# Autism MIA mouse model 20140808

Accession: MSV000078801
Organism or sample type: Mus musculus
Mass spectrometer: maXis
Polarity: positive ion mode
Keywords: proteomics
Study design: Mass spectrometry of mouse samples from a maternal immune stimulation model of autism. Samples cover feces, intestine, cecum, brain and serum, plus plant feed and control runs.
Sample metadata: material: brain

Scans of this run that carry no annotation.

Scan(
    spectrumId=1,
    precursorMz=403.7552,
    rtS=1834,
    msms=[(136.9230, 51), (144.0067, 44), (157.1007, 46), (240.0488, 47), (283.2674, 42), (293.1808, 45), (311.1949, 45), (311.2291, 52), (313.2048, 100), (329.2065, 66), (361.1989, 49), (384.4048, 50), (384.7441, 44), (394.7503, 43)]
)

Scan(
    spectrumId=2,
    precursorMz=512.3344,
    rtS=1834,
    msms=[(163.0072, 42), (183.1148, 37), (340.2834, 37), (347.6554, 38), (407.7549, 38), (419.1932, 40), (426.2743, 42), (428.9140, 47), (429.2147, 43), (451.8249, 38), (457.2331, 100), (481.7347, 38), (491.3093, 44), (512.3399, 71)]
)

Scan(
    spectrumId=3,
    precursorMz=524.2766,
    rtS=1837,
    msms=[(184.0812, 95), (341.3090, 100), (384.8337, 44), (421.2802, 41), (442.4986, 48), (477.7843, 56), (494.2976, 51), (498.4931, 78), (501.7393, 46), (507.4970, 47), (508.2947, 41), (518.6580, 41), (522.3099, 46), (524.2822, 60)]
)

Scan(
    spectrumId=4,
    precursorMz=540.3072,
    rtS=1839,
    msms=[(264.2712, 100), (291.1867, 38), (293.8599, 38), (307.1055, 38), (340.2357, 38), (498.4825, 64), (507.4948, 74), (508.0169, 41), (518.9752, 38), (519.5008, 52), (520.5231, 72), (526.6636, 38), (537.8571, 40), (540.3140, 56)]
)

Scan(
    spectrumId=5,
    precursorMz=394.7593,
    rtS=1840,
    msms=[(167.1589, 53), (184.0739, 84), (248.1448, 55), (267.2948, 59), (276.9612, 55), (293.1788, 55), (295.1962, 100), (362.2052, 58), (363.0723, 57), (371.2622, 90), (371.7695, 86), (378.8388, 69), (380.2605, 79), (394.7597, 59)]
)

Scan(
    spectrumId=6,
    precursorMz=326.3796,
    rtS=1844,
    msms=[(174.9971, 34), (186.2187, 64), (212.9219, 30), (226.0065, 32), (240.0982, 33), (254.1476, 33), (265.0529, 33), (275.1142, 34), (278.1118, 35), (297.7415, 34), (302.1219, 31), (308.1589, 29), (315.1478, 35), (326.3754, 100)]
)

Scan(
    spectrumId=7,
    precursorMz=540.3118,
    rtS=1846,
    msms=[(214.0637, 43), (264.2704, 52), (363.8036, 41), (399.8514, 49), (432.8726, 37), (451.4911, 44), (498.4919, 100), (499.0058, 55), (499.2617, 46), (503.2328, 37), (507.5072, 54), (520.5082, 46), (532.9341, 39), (538.0001, 37)]
)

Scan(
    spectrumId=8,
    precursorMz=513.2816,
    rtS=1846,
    msms=[(121.1024, 51), (146.9825, 100), (162.0313, 57), (229.9205, 49), (311.2542, 79), (322.2046, 51), (388.8975, 49), (403.8335, 49), (429.7835, 51), (447.8143, 66), (449.2504, 58), (492.2575, 51), (500.3197, 58), (513.2799, 52)]
)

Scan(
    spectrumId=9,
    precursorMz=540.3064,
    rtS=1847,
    msms=[(187.0587, 34), (397.2507, 51), (443.3560, 39), (443.6953, 34), (466.7604, 39), (490.7315, 37), (498.4930, 100), (507.5021, 63), (512.0894, 41), (515.9124, 34), (520.3390, 34), (520.4988, 48), (520.5703, 34), (527.2563, 34)]
)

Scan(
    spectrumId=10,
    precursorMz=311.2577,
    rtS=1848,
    msms=[(98.9584, 64), (105.0733, 64), (111.0255, 66), (162.9462, 69), (198.9697, 73), (258.9024, 78), (262.0732, 70), (263.1494, 100), (270.7287, 66), (271.2197, 88), (272.8825, 65), (281.9370, 72), (291.1223, 70), (297.8375, 86)]
)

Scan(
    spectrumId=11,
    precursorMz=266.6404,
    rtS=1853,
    msms=[(98.8991, 39), (104.1013, 40), (123.9594, 40), (135.1119, 31), (136.9347, 37), (139.0065, 37), (162.9425, 38), (203.9114, 31), (221.1444, 31), (236.9658, 33), (240.0993, 100), (255.1200, 37), (257.2957, 35), (264.1602, 38)]
)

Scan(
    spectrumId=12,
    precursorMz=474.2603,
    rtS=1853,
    msms=[(111.1136, 24), (194.9980, 26), (268.0494, 30), (328.8309, 23), (374.1277, 33), (386.2474, 25), (405.1374, 25), (413.2012, 35), (413.7922, 24), (431.2111, 53), (437.0530, 25), (451.1998, 24), (451.2405, 25), (474.2592, 100)]
)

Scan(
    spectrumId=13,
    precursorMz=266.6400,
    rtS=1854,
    msms=[(104.1053, 34), (118.9197, 55), (124.9989, 62), (136.9277, 61), (154.9421, 53), (162.9453, 100), (174.0515, 34), (174.9578, 36), (184.0667, 75), (192.9479, 47), (198.9697, 39), (221.1473, 39), (224.8948, 36), (245.0875, 41)]
)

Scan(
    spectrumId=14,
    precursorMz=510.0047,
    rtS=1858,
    msms=[(290.9354, 71), (312.2524, 84), (337.2527, 78), (350.7131, 81), (353.8481, 78), (413.2537, 84), (415.2206, 86), (427.0460, 86), (448.7484, 73), (471.7485, 75), (476.9150, 100), (489.7101, 83), (492.2745, 79), (498.4793, 73)]
)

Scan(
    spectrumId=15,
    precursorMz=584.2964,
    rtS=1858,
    msms=[(104.1108, 43), (148.9811, 43), (225.1095, 35), (240.1011, 34), (293.2329, 35), (457.2201, 66), (480.0993, 38), (482.5816, 44), (500.2170, 39), (506.7849, 39), (513.0848, 35), (516.3069, 100), (553.5991, 40), (571.3826, 33)]
)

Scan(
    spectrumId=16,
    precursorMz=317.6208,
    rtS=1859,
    msms=[(153.0053, 29), (162.9386, 34), (180.9309, 30), (184.0766, 29), (209.1003, 39), (229.0829, 39), (240.0980, 30), (248.9449, 39), (267.1254, 62), (269.1376, 32), (269.1604, 35), (276.1434, 100), (277.1727, 29), (296.0522, 30)]
)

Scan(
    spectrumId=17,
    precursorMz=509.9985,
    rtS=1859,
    msms=[(104.1071, 92), (184.0722, 97), (236.9808, 80), (240.0302, 97), (331.0157, 86), (339.1032, 79), (352.1708, 77), (384.0734, 83), (425.9334, 82), (426.8203, 85), (439.0502, 89), (493.2415, 86), (507.3021, 100), (507.5955, 76)]
)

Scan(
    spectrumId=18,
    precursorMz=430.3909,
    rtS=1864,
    msms=[(109.0627, 38), (120.0870, 37), (167.0379, 39), (178.0512, 42), (267.1394, 40), (293.1716, 57), (311.2962, 89), (312.2963, 91), (386.2511, 37), (394.7384, 39), (394.7679, 38), (394.8846, 40), (403.2981, 37), (430.3904, 100)]
)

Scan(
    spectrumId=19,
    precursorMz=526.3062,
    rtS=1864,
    msms=[(158.9078, 35), (159.1184, 34), (337.2079, 45), (342.3080, 40), (370.8424, 35), (384.7558, 40), (385.2749, 100), (421.2639, 35), (466.8383, 43), (498.4976, 35), (499.0083, 38), (504.7548, 41), (509.2950, 35), (515.8271, 41)]
)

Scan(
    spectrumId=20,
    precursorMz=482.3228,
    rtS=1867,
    msms=[(97.1019, 22), (110.0577, 22), (124.9994, 28), (159.0083, 22), (184.0728, 100), (185.0756, 41), (198.0062, 23), (216.0965, 23), (298.9027, 26), (348.1825, 25), (351.9028, 24), (364.2441, 23), (480.2128, 33), (482.3195, 38)]
)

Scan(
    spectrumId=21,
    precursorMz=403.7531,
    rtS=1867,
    msms=[(270.1797, 47), (291.1532, 36), (311.1895, 64), (313.1877, 59), (331.2152, 49), (342.2136, 40), (349.3634, 39), (385.2880, 41), (385.7527, 88), (386.0718, 38), (386.7559, 37), (394.2887, 41), (394.7552, 100), (401.4199, 38)]
)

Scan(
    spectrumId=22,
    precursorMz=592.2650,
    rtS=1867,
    msms=[(117.0730, 53), (125.0000, 64), (174.1225, 55), (302.8450, 69), (318.6951, 68), (395.7549, 69), (450.5372, 64), (498.8712, 73), (505.2470, 100), (512.7073, 56), (558.7678, 55), (582.4161, 56), (586.3530, 60), (592.2571, 74)]
)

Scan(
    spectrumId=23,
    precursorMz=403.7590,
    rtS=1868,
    msms=[(123.1152, 39), (274.1390, 39), (293.1767, 47), (295.1876, 60), (295.2115, 36), (311.1929, 81), (343.1972, 44), (385.2530, 65), (385.2812, 81), (385.7594, 77), (386.2162, 39), (386.2510, 69), (391.6515, 44), (394.7580, 100)]
)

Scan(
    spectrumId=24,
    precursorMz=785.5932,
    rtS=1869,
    msms=[(104.1074, 18), (184.0721, 100), (185.0818, 15), (194.8098, 15), (337.1182, 12), (339.2904, 13), (512.2750, 12), (634.7397, 16), (713.8518, 12), (778.4184, 12), (781.5985, 13), (782.5634, 25), (783.0132, 12), (785.5861, 19)]
)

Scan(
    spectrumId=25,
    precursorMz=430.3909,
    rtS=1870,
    msms=[(132.0073, 37), (276.1386, 72), (294.1976, 45), (311.1909, 39), (311.2958, 71), (313.2903, 36), (331.2177, 59), (350.8849, 37), (380.4232, 46), (384.7638, 36), (385.7514, 37), (411.3244, 43), (420.1956, 41), (430.3891, 100)]
)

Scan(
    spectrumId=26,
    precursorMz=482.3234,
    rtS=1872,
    msms=[(95.1020, 30), (124.9990, 33), (139.0277, 31), (184.0756, 100), (256.0949, 35), (305.2549, 30), (351.0902, 29), (371.1533, 30), (395.7670, 39), (408.8484, 31), (415.2420, 31), (433.1504, 32), (462.2576, 31), (482.3223, 41)]
)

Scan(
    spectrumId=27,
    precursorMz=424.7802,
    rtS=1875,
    msms=[(111.1094, 40), (162.9489, 36), (284.9971, 44), (302.8759, 42), (311.2664, 44), (313.1989, 45), (314.0863, 37), (339.9939, 41), (371.2287, 100), (372.2339, 38), (385.7629, 53), (386.2544, 43), (415.7563, 42), (419.2464, 44)]
)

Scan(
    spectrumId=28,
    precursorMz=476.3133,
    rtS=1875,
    msms=[(130.0475, 73), (154.9398, 55), (184.0658, 48), (236.9074, 56), (271.0952, 62), (277.1164, 55), (297.2098, 50), (405.1570, 65), (413.3955, 49), (440.8145, 50), (456.8940, 51), (461.9446, 55), (464.7824, 52), (474.2647, 100)]
)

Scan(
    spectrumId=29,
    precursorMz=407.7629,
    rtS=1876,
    msms=[(123.1239, 40), (184.0673, 39), (224.1052, 39), (293.1810, 48), (295.2068, 51), (311.1876, 100), (313.1975, 55), (330.1950, 40), (383.2205, 47), (385.7523, 68), (386.2606, 54), (393.7473, 42), (395.2595, 50), (395.7596, 37)]
)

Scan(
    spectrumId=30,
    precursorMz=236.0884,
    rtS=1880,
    msms=[(108.0869, 43), (135.0842, 46), (147.0339, 42), (164.9246, 49), (169.0538, 43), (171.0505, 64), (193.1177, 45), (206.9725, 43), (212.1451, 42), (219.9692, 55), (221.1534, 45), (223.0410, 42), (227.1161, 59), (236.0894, 100)]
)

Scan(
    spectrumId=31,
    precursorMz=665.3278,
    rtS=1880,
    msms=[(130.0510, 51), (184.0714, 37), (231.0377, 75), (239.2425, 39), (294.0783, 35), (369.7408, 42), (369.8211, 43), (501.3391, 38), (536.2791, 56), (576.7050, 40), (619.3986, 39), (646.7341, 35), (662.3928, 36), (665.3314, 100)]
)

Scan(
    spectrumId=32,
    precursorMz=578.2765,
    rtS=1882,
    msms=[(162.0137, 91), (163.9481, 77), (164.9242, 84), (215.0368, 77), (399.1564, 83), (431.9427, 100), (436.1684, 77), (465.1134, 91), (473.1717, 77), (492.7068, 80), (500.2225, 89), (537.9131, 78), (538.3514, 84), (575.3976, 88)]
)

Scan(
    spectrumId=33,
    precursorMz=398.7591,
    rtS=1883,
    msms=[(124.9965, 27), (184.0705, 39), (292.1174, 28), (319.1916, 29), (319.1985, 32), (321.2141, 44), (337.2013, 43), (339.2251, 100), (344.0206, 31), (373.1553, 32), (374.1778, 28), (386.3039, 32), (386.7763, 71), (387.1742, 31)]
)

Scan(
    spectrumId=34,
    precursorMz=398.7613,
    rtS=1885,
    msms=[(100.0691, 43), (176.8063, 46), (184.0685, 63), (199.0397, 47), (276.8980, 52), (337.2044, 52), (339.2120, 100), (357.2276, 45), (375.1011, 49), (379.8452, 45), (386.8061, 46), (387.7570, 43), (388.2897, 43), (398.7628, 44)]
)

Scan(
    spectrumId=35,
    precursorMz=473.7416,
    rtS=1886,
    msms=[(134.9940, 74), (195.0095, 81), (223.1359, 79), (240.9740, 81), (299.2617, 82), (315.1407, 81), (368.2164, 94), (404.7650, 81), (423.7654, 74), (424.0725, 81), (434.1849, 100), (462.7614, 76), (472.1551, 77), (473.7419, 89)]
)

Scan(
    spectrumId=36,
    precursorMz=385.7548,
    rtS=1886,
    msms=[(136.9184, 31), (184.0712, 53), (225.0738, 43), (293.1779, 100), (299.9001, 32), (303.1757, 31), (309.1709, 56), (311.1859, 86), (321.2237, 38), (325.0949, 34), (331.2003, 35), (332.2579, 31), (335.1129, 42), (355.1926, 35)]
)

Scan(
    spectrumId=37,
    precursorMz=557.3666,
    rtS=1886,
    msms=[(104.1053, 41), (136.0588, 42), (191.1964, 47), (258.8257, 51), (328.2504, 47), (385.2747, 43), (393.9961, 47), (407.2652, 41), (438.2050, 41), (457.3193, 43), (465.0956, 40), (501.6771, 41), (523.2103, 51), (557.3737, 100)]
)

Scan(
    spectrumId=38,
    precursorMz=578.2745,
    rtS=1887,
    msms=[(104.1049, 97), (105.1087, 84), (180.9555, 82), (232.9576, 77), (296.0456, 73), (311.1891, 84), (334.2451, 100), (365.6797, 73), (392.2694, 87), (435.2796, 90), (437.6725, 86), (438.0928, 84), (476.3210, 77), (530.7239, 87)]
)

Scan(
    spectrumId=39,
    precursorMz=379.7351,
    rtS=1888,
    msms=[(124.1543, 25), (216.9829, 26), (249.1716, 24), (267.1451, 27), (276.1503, 29), (283.1270, 25), (325.0951, 22), (328.6830, 22), (343.2096, 22), (348.3047, 25), (355.0353, 26), (362.8486, 24), (368.9075, 26), (379.7343, 100)]
)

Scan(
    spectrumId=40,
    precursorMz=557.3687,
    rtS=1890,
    msms=[(72.0487, 41), (138.0961, 38), (142.0261, 38), (195.0099, 41), (196.9975, 42), (281.1035, 41), (292.8897, 37), (347.1619, 40), (398.8745, 38), (497.1365, 65), (499.8669, 39), (545.1273, 46), (555.2715, 38), (557.3646, 100)]
)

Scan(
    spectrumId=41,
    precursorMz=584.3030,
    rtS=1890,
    msms=[(104.1116, 36), (312.2569, 37), (349.2744, 39), (386.8461, 41), (419.0475, 36), (437.2240, 43), (457.2411, 59), (480.7890, 38), (488.7264, 45), (499.8402, 36), (516.2974, 100), (516.3837, 46), (516.7996, 43), (560.2121, 37)]
)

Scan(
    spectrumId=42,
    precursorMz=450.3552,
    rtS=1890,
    msms=[(106.0890, 61), (171.0766, 61), (268.1800, 56), (310.9160, 56), (311.2461, 85), (312.7982, 56), (331.2878, 64), (345.2170, 68), (392.2778, 100), (399.7686, 63), (408.2778, 57), (409.2708, 62), (427.8415, 68), (430.7659, 58)]
)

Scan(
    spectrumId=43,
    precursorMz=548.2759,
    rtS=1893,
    msms=[(129.0696, 21), (164.0077, 38), (177.1130, 26), (271.2816, 21), (368.2023, 22), (416.4654, 21), (420.8065, 21), (443.2681, 21), (494.3121, 28), (494.3590, 26), (502.7682, 25), (505.2340, 24), (506.2493, 28), (548.2770, 100)]
)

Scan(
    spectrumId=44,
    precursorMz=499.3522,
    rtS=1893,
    msms=[(98.9859, 46), (162.0209, 43), (166.0524, 41), (184.0672, 57), (277.0798, 50), (283.1199, 47), (283.2671, 41), (295.0913, 43), (297.1890, 49), (476.3053, 49), (478.3288, 48), (496.3246, 100), (496.3967, 49), (497.3878, 43)]
)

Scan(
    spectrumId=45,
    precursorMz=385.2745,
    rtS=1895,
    msms=[(240.0335, 54), (245.1592, 54), (249.1757, 60), (260.1230, 49), (293.1758, 61), (294.9211, 52), (295.1943, 65), (311.1864, 59), (313.2022, 62), (326.2110, 52), (329.0797, 50), (329.1946, 100), (330.2004, 53), (331.2204, 63)]
)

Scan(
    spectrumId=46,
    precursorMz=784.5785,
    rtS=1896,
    msms=[(184.0752, 100), (185.0805, 19), (295.2011, 23), (437.2068, 21), (518.7217, 21), (550.7819, 19), (576.5111, 26), (685.8984, 19), (721.7468, 24), (780.5467, 26), (781.5550, 20), (782.5519, 22), (782.5922, 26), (784.5825, 32)]
)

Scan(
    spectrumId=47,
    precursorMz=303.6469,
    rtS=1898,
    msms=[(112.9933, 33), (124.9888, 34), (154.1464, 38), (162.9499, 37), (163.9480, 35), (181.0248, 62), (184.0716, 100), (221.1090, 36), (228.9789, 41), (240.0950, 72), (260.9511, 40), (267.0769, 33), (267.1387, 35), (286.8936, 38)]
)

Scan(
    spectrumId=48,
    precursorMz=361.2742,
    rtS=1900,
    msms=[(91.0484, 60), (136.9376, 74), (184.0656, 77), (194.8815, 56), (221.0996, 68), (233.1120, 79), (234.0389, 68), (275.0577, 61), (278.2493, 66), (285.0637, 100), (297.8611, 63), (332.6852, 100), (335.0032, 58), (358.2641, 71)]
)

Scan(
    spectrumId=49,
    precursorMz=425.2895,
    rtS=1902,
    msms=[(145.0945, 60), (183.0664, 48), (184.0713, 100), (184.9897, 63), (210.9650, 99), (265.1144, 67), (267.9973, 57), (300.1654, 55), (311.3178, 53), (357.1366, 51), (371.2057, 53), (385.2866, 81), (393.3216, 76), (403.7496, 51)]
)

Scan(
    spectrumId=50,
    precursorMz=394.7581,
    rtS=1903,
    msms=[(150.1413, 36), (172.9482, 48), (264.2754, 37), (266.1549, 39), (280.1406, 44), (283.1172, 38), (283.1540, 40), (319.1935, 46), (321.2133, 39), (337.1938, 62), (354.8857, 44), (367.1898, 100), (372.6870, 36), (377.7560, 45)]
)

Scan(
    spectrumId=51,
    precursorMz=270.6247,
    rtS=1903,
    msms=[(57.9353, 24), (118.9192, 63), (136.9299, 100), (154.9420, 69), (156.9491, 25), (158.9682, 25), (159.9525, 25), (172.9604, 30), (190.9658, 45), (210.9671, 53), (211.0056, 28), (211.9714, 25), (238.0876, 27), (259.0819, 25)]
)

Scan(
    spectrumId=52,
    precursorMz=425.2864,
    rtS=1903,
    msms=[(102.9683, 26), (221.0677, 27), (249.1953, 25), (254.0591, 25), (267.9129, 25), (285.1551, 31), (294.9452, 26), (319.2029, 26), (323.1264, 28), (331.2188, 35), (359.1125, 25), (385.2757, 36), (410.3816, 26), (425.2903, 100)]
)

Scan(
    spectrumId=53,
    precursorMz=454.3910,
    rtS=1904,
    msms=[(173.9126, 20), (204.9064, 19), (294.1021, 17), (331.2258, 17), (348.4308, 19), (349.0324, 19), (362.8561, 17), (367.1985, 30), (398.7588, 17), (399.1321, 22), (404.7451, 17), (407.2372, 16), (442.4738, 22), (454.3885, 100)]
)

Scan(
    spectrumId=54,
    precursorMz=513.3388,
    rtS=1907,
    msms=[(184.0674, 30), (215.1009, 33), (259.1241, 24), (260.1201, 26), (278.1075, 24), (303.1466, 36), (304.1485, 26), (380.2801, 26), (398.7697, 25), (404.2657, 28), (407.7739, 26), (465.1092, 26), (497.2250, 25), (513.3392, 100)]
)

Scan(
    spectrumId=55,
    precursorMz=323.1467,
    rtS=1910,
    msms=[(158.0618, 13), (195.0597, 13), (200.0259, 11), (214.1424, 11), (214.9171, 10), (217.9507, 12), (247.9726, 12), (259.0819, 11), (261.2083, 11), (264.1506, 10), (270.8730, 14), (289.0837, 10), (301.8987, 13), (323.1449, 100)]
)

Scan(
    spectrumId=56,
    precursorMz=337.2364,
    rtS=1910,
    msms=[(162.9845, 22), (188.0286, 32), (238.9689, 26), (266.1354, 27), (288.1750, 26), (288.9248, 28), (292.1510, 25), (297.1039, 20), (305.7204, 22), (312.0950, 25), (326.1932, 27), (327.8978, 31), (335.2479, 21), (337.2336, 100)]
)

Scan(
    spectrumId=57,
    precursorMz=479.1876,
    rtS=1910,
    msms=[(104.1059, 36), (165.0063, 42), (173.1321, 36), (184.0734, 100), (316.8837, 35), (361.2635, 38), (371.1339, 50), (385.2556, 35), (403.2266, 42), (406.8643, 37), (415.2133, 35), (429.2563, 38), (450.1995, 42), (458.1962, 44)]
)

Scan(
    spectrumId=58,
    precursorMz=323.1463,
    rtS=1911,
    msms=[(134.9479, 14), (181.0435, 10), (193.1122, 11), (238.8889, 11), (240.1116, 12), (245.2745, 13), (251.1308, 11), (272.8861, 13), (284.9401, 13), (293.1549, 14), (300.8412, 10), (309.3784, 9), (321.1669, 11), (323.1445, 100)]
)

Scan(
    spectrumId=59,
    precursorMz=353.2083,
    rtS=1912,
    msms=[(142.1064, 40), (184.0703, 99), (250.8773, 39), (264.2707, 89), (276.1212, 52), (288.7455, 43), (297.9784, 40), (300.7445, 40), (302.8621, 43), (303.1771, 41), (307.0219, 40), (316.2396, 40), (331.3135, 67), (353.2047, 100)]
)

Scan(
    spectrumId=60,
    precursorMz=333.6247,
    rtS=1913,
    msms=[(98.9821, 69), (127.0379, 62), (184.0686, 77), (215.0045, 72), (227.1999, 61), (238.9595, 67), (241.9938, 100), (262.9561, 84), (275.1209, 72), (289.1917, 69), (294.9108, 82), (295.9122, 66), (299.7453, 85), (299.8933, 64)]
)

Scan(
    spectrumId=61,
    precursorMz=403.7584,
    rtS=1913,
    msms=[(240.0972, 39), (268.2740, 31), (293.1747, 55), (295.2011, 46), (311.1893, 100), (329.2153, 46), (331.0956, 31), (359.1310, 32), (384.7336, 36), (385.2693, 51), (385.7564, 64), (386.2575, 49), (395.2619, 61), (403.7599, 75)]
)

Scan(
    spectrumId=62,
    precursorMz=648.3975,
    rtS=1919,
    msms=[(184.0679, 91), (240.1415, 39), (333.0706, 39), (403.2666, 36), (476.3040, 36), (503.1913, 42), (505.1799, 37), (564.2393, 39), (619.7155, 37), (638.3923, 44), (646.2263, 42), (646.3096, 42), (646.8810, 36), (648.4035, 100)]
)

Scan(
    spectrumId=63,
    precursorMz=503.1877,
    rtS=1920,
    msms=[(120.0393, 31), (131.0930, 28), (159.1063, 30), (178.1100, 29), (204.1816, 31), (269.0372, 27), (361.2693, 100), (385.9824, 28), (416.8606, 34), (438.8723, 28), (440.1813, 28), (489.2147, 34), (495.3206, 28), (503.1937, 46)]
)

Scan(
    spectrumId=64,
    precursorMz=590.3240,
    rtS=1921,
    msms=[(131.0928, 72), (157.0983, 70), (217.1881, 70), (251.1483, 68), (304.0849, 68), (308.1127, 73), (385.2711, 100), (447.1884, 69), (487.2213, 89), (491.2700, 69), (507.9500, 70), (531.2562, 80), (534.2020, 83), (587.2379, 72)]
)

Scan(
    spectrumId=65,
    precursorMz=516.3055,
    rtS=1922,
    msms=[(213.1019, 39), (259.1059, 83), (311.2589, 51), (400.7865, 48), (414.3021, 47), (420.8236, 42), (455.7688, 41), (457.2341, 50), (469.2778, 51), (484.6987, 39), (491.2832, 78), (495.1959, 55), (513.3293, 100), (516.2989, 94)]
)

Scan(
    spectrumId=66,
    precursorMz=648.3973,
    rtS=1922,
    msms=[(143.1133, 32), (178.1097, 31), (184.0701, 35), (337.2327, 40), (368.2034, 28), (385.2945, 32), (417.2294, 30), (494.3113, 32), (503.1779, 40), (504.1868, 48), (512.7161, 28), (552.8093, 29), (570.2858, 28), (648.4017, 100)]
)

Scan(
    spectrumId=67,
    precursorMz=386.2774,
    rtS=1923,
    msms=[(97.9697, 32), (124.9984, 30), (135.1163, 36), (191.9502, 40), (220.9608, 39), (262.0568, 34), (267.1382, 43), (283.1199, 49), (293.1742, 100), (295.1733, 32), (311.1896, 33), (312.1861, 31), (367.1941, 41), (384.7398, 34)]
)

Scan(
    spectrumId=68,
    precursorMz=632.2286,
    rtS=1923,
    msms=[(148.0989, 41), (216.9386, 32), (268.9841, 36), (471.9428, 33), (487.7758, 32), (489.8025, 29), (503.1859, 39), (509.2092, 48), (512.2170, 34), (526.2955, 31), (570.2895, 33), (571.1766, 100), (573.1708, 36), (585.7624, 32)]
)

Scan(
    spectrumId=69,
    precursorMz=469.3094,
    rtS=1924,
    msms=[(125.0954, 20), (136.9555, 30), (204.1185, 18), (215.0961, 18), (230.1465, 20), (259.1140, 38), (277.1925, 21), (304.1496, 18), (312.6603, 19), (371.7618, 20), (431.0332, 18), (439.2918, 21), (466.3999, 18), (469.3158, 100)]
)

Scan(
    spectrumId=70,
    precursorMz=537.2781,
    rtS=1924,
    msms=[(252.2677, 50), (264.2712, 94), (270.2709, 45), (278.9399, 49), (282.2809, 45), (319.9845, 47), (371.1870, 49), (424.8793, 54), (462.1967, 62), (478.4755, 50), (520.5039, 50), (521.5117, 100), (534.8082, 44), (535.3417, 45)]
)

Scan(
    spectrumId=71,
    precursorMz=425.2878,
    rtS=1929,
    msms=[(168.9789, 14), (185.1494, 15), (215.0867, 32), (264.9657, 14), (271.1185, 13), (277.0969, 15), (288.9248, 15), (318.0848, 19), (331.2115, 12), (347.2406, 13), (357.7233, 16), (371.2170, 22), (385.7866, 17), (425.2860, 100)]
)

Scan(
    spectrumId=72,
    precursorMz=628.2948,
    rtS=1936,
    msms=[(104.1024, 43), (184.0712, 30), (192.9518, 25), (192.9849, 27), (240.0415, 31), (333.7201, 26), (343.1861, 33), (479.6943, 27), (486.2098, 26), (497.2119, 48), (517.2190, 33), (603.3209, 29), (625.3696, 28), (628.2992, 100)]
)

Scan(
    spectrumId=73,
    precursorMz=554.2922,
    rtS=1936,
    msms=[(184.0774, 62), (319.0214, 40), (401.7780, 42), (438.1882, 44), (469.3463, 42), (500.8266, 46), (544.3171, 47), (547.2639, 42), (551.3084, 63), (551.6381, 43), (551.8105, 70), (551.8428, 45), (552.3466, 65), (554.2851, 100)]
)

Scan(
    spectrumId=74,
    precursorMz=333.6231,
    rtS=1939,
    msms=[(127.0336, 57), (135.1190, 59), (145.0779, 71), (239.0982, 58), (241.0176, 57), (291.0719, 56), (292.1435, 100), (294.1502, 57), (299.8249, 57), (313.0846, 58), (314.0514, 59), (315.6639, 51), (319.6971, 53), (329.2136, 54)]
)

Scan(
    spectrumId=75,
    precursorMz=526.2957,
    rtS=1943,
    msms=[(107.0845, 38), (124.9977, 26), (133.0970, 26), (292.1582, 23), (385.2730, 45), (387.2986, 35), (441.7254, 26), (451.3223, 27), (481.2292, 44), (492.9991, 26), (493.9665, 25), (524.2720, 100), (524.6472, 26), (526.2919, 39)]
)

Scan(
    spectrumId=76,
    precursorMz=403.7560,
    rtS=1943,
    msms=[(173.1216, 25), (291.1548, 28), (293.1748, 42), (311.1917, 82), (357.7005, 24), (367.1985, 29), (384.7463, 35), (385.2791, 36), (385.7500, 54), (385.7934, 25), (386.2487, 34), (394.2608, 27), (394.7565, 100), (403.7509, 65)]
)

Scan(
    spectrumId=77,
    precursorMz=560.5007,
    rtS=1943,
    msms=[(148.1112, 94), (184.0848, 90), (262.0927, 73), (294.8665, 79), (305.0983, 100), (338.0096, 89), (371.7814, 73), (385.7474, 73), (472.7388, 87), (476.3177, 73), (484.7599, 79), (502.0025, 89), (543.1969, 79), (560.5009, 90)]
)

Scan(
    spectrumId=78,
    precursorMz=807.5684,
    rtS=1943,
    msms=[(80.0254, 19), (104.1027, 23), (122.1595, 20), (176.8488, 18), (177.1133, 21), (184.0390, 17), (184.0726, 100), (264.2636, 18), (359.2328, 18), (395.3117, 18), (528.3034, 18), (644.3948, 18), (670.9514, 24), (794.6967, 19)]
)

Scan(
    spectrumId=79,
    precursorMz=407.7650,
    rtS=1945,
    msms=[(95.0806, 26), (163.0149, 44), (265.0822, 27), (293.1830, 61), (311.1886, 100), (329.2010, 34), (331.2107, 47), (332.2092, 30), (339.2245, 32), (384.7464, 29), (385.7496, 43), (386.2866, 39), (394.7571, 38), (395.2655, 28)]
)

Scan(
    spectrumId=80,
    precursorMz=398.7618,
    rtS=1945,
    msms=[(124.9972, 31), (141.8363, 31), (184.0733, 44), (198.9725, 31), (237.9216, 39), (240.2645, 31), (293.1810, 56), (295.2030, 51), (296.2371, 34), (313.2059, 34), (331.2063, 44), (337.2017, 100), (338.2122, 32), (397.2288, 53)]
)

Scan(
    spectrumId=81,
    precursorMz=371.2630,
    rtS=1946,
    msms=[(77.9682, 68), (111.9493, 69), (160.9320, 58), (161.1415, 59), (184.0874, 100), (198.9753, 88), (239.1408, 83), (240.1196, 53), (263.1333, 63), (313.2761, 86), (319.3056, 58), (323.6981, 68), (356.7532, 56), (357.7078, 95)]
)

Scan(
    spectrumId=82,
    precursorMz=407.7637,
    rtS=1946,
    msms=[(198.9697, 43), (258.0488, 44), (293.1811, 75), (295.2112, 27), (311.1878, 100), (313.1975, 32), (315.1442, 27), (333.1864, 28), (359.3456, 27), (385.2627, 27), (385.7573, 55), (394.7564, 43), (399.3385, 28), (404.2490, 26)]
)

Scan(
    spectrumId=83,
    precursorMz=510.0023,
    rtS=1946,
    msms=[(153.1259, 30), (179.0502, 30), (184.0699, 100), (197.1228, 32), (262.0217, 32), (285.1749, 31), (303.1471, 33), (305.1571, 31), (394.7582, 34), (443.7921, 46), (445.8386, 36), (455.7472, 34), (476.6636, 32), (503.2504, 35)]
)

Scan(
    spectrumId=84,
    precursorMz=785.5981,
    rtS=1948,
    msms=[(146.9736, 13), (149.1342, 15), (182.8136, 11), (184.0745, 100), (186.0825, 16), (207.1498, 14), (324.2066, 11), (574.7916, 13), (639.6838, 15), (754.5814, 13), (763.7804, 11), (781.5587, 12), (782.8963, 12), (783.5669, 19)]
)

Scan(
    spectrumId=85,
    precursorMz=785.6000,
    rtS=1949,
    msms=[(131.1292, 24), (138.8189, 26), (184.0726, 100), (185.0736, 32), (299.8589, 28), (307.2067, 23), (571.4592, 23), (605.5576, 28), (689.3033, 26), (716.9097, 26), (758.5794, 26), (780.5611, 24), (782.5659, 69), (783.5782, 32)]
)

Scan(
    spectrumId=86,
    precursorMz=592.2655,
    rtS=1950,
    msms=[(105.0752, 34), (109.0792, 46), (146.9782, 36), (193.1257, 46), (435.2542, 42), (481.3373, 35), (503.1947, 43), (503.2501, 35), (530.8149, 35), (533.0208, 62), (539.6566, 35), (560.8509, 36), (571.8103, 44), (592.2660, 100)]
)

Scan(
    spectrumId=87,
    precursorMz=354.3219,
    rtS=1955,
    msms=[(64.9287, 41), (75.0171, 49), (133.0970, 44), (147.1110, 37), (184.0700, 100), (196.0022, 43), (247.1277, 41), (260.3090, 45), (308.7525, 46), (318.1555, 41), (321.7621, 60), (322.2581, 41), (331.2926, 53), (343.7771, 46)]
)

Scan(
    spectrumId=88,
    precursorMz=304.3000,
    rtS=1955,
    msms=[(111.0863, 70), (136.9347, 100), (143.0847, 94), (165.1391, 68), (167.0791, 75), (192.9664, 66), (195.9771, 69), (221.1444, 93), (229.9958, 66), (236.9810, 70), (240.1069, 75), (252.0819, 65), (262.0958, 92), (286.1328, 87)]
)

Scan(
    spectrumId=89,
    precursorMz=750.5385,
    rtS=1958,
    msms=[(129.1148, 79), (145.1038, 65), (147.1156, 72), (176.8326, 67), (184.0730, 96), (219.2114, 68), (270.1856, 72), (293.2088, 100), (318.2047, 71), (457.0169, 60), (571.4744, 83), (579.4049, 62), (610.8998, 73), (653.3946, 69)]
)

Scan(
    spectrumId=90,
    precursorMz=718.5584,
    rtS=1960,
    msms=[(76.0418, 40), (184.0715, 100), (202.1318, 60), (205.1481, 40), (206.1033, 39), (208.1495, 51), (277.1593, 37), (306.2787, 50), (319.2022, 34), (346.1403, 32), (551.5234, 33), (577.5034, 39), (640.4575, 37), (649.3652, 37)]
)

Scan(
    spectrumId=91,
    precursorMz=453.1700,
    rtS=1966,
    msms=[(104.1074, 23), (163.0199, 27), (235.0808, 34), (294.2043, 27), (310.9331, 25), (311.1856, 25), (314.2712, 32), (327.0843, 26), (369.1367, 25), (385.2553, 26), (385.7538, 26), (394.7781, 27), (399.8713, 32), (453.1641, 100)]
)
